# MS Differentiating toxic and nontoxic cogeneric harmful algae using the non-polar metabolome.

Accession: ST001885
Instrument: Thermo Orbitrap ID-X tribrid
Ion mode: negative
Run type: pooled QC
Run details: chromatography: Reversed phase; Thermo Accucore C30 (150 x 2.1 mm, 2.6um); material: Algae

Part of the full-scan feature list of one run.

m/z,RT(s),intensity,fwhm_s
866.509,131,1.8e5,6
961.517,132,4.6e5,6
725.376,132,3.2e5,4
367.264,132,3.0e5,3
439.274,132,2.3e5,4
562.323,132,1.6e5,3
413.339,132,1.6e5,4
521.361,132,1.4e5,2
909.409,132,1.2e5,2
399.010,132,1.1e5,3
613.468,132,1.1e5,12
674.412,132,1.0e5,2
301.217,132,3.7e5,3
499.401,132,2.6e5,10
755.426,132,2.6e5,4
503.315,132,2.3e5,4
369.207,132,2.1e5,3
848.553,132,2.0e5,4
1465.970,132,1.9e5,13
1726.069,132,1.9e5,2
487.320,132,1.7e5,4
847.452,132,1.5e5,4
725.484,132,1.3e5,8
864.548,132,1.1e5,9
881.449,133,2.3e5,4
703.338,133,1.4e5,3
401.143,133,1.2e5,2
344.080,133,1.2e5,2
803.426,133,6.4e5,3
489.278,133,4.1e5,4
563.343,133,3.2e5,3
494.394,133,2.4e5,4
767.426,133,1.9e5,4
853.477,133,1.9e5,3
661.417,133,1.6e5,4
881.494,133,1.6e5,4
667.404,133,1.5e5,4
818.543,134,4.1e5,4
365.236,134,3.0e5,3
493.358,134,2.9e5,3
748.431,134,1.9e5,3
1415.784,134,1.4e5,2
1710.110,134,1.3e5,3
377.142,135,5.8e5,3
711.231,135,5.3e5,3
552.332,135,2.7e5,7
699.195,135,2.6e5,4
727.226,135,2.3e5,3
1757.119,135,2.3e5,3
708.887,135,1.8e5,4
926.600,135,1.7e5,4
404.302,135,1.7e5,4
383.259,135,1.7e5,3
543.428,135,1.0e5,7
833.425,135,2.1e5,4
581.140,135,1.9e5,3
239.060,135,1.8e5,4
724.464,135,1.6e5,2
974.585,135,1.4e5,3
503.352,135,1.2e5,9
685.398,135,1.2e5,7
957.432,135,1.1e5,2
912.549,135,1.0e5,4
882.574,136,4.5e5,4
797.449,136,2.4e5,4
658.372,136,1.8e5,4
782.470,136,1.5e5,3
482.349,136,1.5e5,3
259.002,136,1.3e5,7
797.472,136,1.2e5,4
341.004,136,1.1e5,14
781.547,136,1.1e5,5
710.493,136,1.0e5,6
883.577,136,4.2e5,3
544.296,136,3.5e5,3
420.289,136,2.6e5,4
629.322,136,2.5e5,3
723.417,136,2.4e5,4
1033.539,136,2.3e5,7
1335.827,136,2.2e5,3
655.478,136,2.0e5,13
478.391,136,2.0e5,3
384.312,136,1.9e5,3
641.406,136,1.8e5,3
751.443,136,1.7e5,8
800.532,136,1.4e5,3
443.302,136,1.4e5,6
367.321,136,1.3e5,3
667.409,137,4.8e5,4
425.364,137,3.5e5,13
763.440,137,2.0e5,3
285.244,137,1.4e5,12
911.442,137,1.3e5,3
698.493,137,1.0e5,4
758.422,137,6.7e5,5
299.099,137,1.9e5,22
343.285,138,3.1e5,5
729.491,138,2.6e5,3
761.461,138,2.6e5,3
816.527,138,2.2e5,3
471.333,138,2.1e5,6
909.577,138,1.2e5,8
741.354,138,6.7e5,3
437.364,138,6.3e5,10
989.549,138,3.5e5,8
755.884,138,2.5e5,3
907.510,138,2.4e5,12
449.312,138,2.4e5,3
379.234,138,2.3e5,3
668.412,138,1.7e5,7
835.441,138,1.7e5,6
657.335,138,1.6e5,3
480.378,138,1.2e5,14
1722.002,138,1.1e5,2
528.400,138,1.1e5,11
781.455,138,1.1e5,8
365.248,139,6.7e5,3
447.297,139,4.5e5,4
449.364,139,3.7e5,5
655.338,139,3.0e5,3
643.421,139,2.9e5,4
409.263,139,2.2e5,3
437.258,139,2.0e5,2
887.483,139,2.0e5,5
799.464,139,1.8e5,4
512.360,139,1.6e5,2
835.488,139,1.6e5,3
593.346,139,1.4e5,3
753.516,139,1.4e5,8
781.436,139,1.3e5,9
897.445,139,1.2e5,3
779.438,139,1.2e5,6
1437.896,140,6.3e5,4
591.357,140,5.2e5,3
1454.922,140,3.3e5,3
231.932,140,3.1e5,6
719.944,140,1.8e5,3
656.333,140,1.8e5,3
1365.976,140,1.4e5,22
405.017,140,1.3e5,10
1460.879,140,1.0e5,3
170.833,140,3.9e5,4
352.285,140,2.9e5,3
172.830,140,2.8e5,4
168.836,140,2.6e5,4
383.353,140,2.4e5,7
877.499,140,2.4e5,5
767.462,140,1.3e5,2
733.392,140,1.1e5,2
345.104,140,1.1e5,30
825.573,140,1.1e5,6
323.013,140,1.1e5,11
889.499,141,6.1e5,8
848.553,141,2.1e5,6
539.306,141,1.9e5,2
502.376,141,1.7e5,4
567.088,141,1.6e5,2
411.359,141,1.5e5,2
715.404,141,5.4e5,4
895.544,141,3.6e5,9
954.631,141,3.5e5,3
1025.489,141,2.1e5,8
948.585,141,1.7e5,3
940.579,142,4.1e5,2
890.564,142,3.0e5,12
349.241,143,5.2e5,3
527.433,143,5.1e5,6
377.268,143,4.9e5,3
173.435,143,2.8e5,23
737.521,143,2.5e5,8
757.436,143,1.9e5,10
894.541,143,6.6e5,7
537.417,143,6.6e5,8
687.393,143,5.7e5,4
579.462,143,5.1e5,6
826.446,143,4.6e5,3
569.442,143,4.5e5,7
695.510,143,4.1e5,7
637.468,143,4.1e5,13
463.380,143,4.0e5,4
593.442,143,4.0e5,4
921.525,143,3.9e5,4
609.437,143,3.9e5,4
681.494,143,3.7e5,6
849.501,143,3.6e5,5
497.349,143,3.6e5,4
637.505,143,3.2e5,18
683.510,143,3.1e5,6
779.462,143,2.8e5,5
441.395,143,2.6e5,4
640.487,143,2.6e5,6
853.543,143,2.5e5,4
721.526,143,2.3e5,8
626.471,143,2.2e5,8
861.420,143,2.2e5,8
442.362,143,2.2e5,6
655.479,143,2.2e5,10
663.521,143,2.0e5,5
767.568,143,1.9e5,10
480.415,143,1.8e5,4
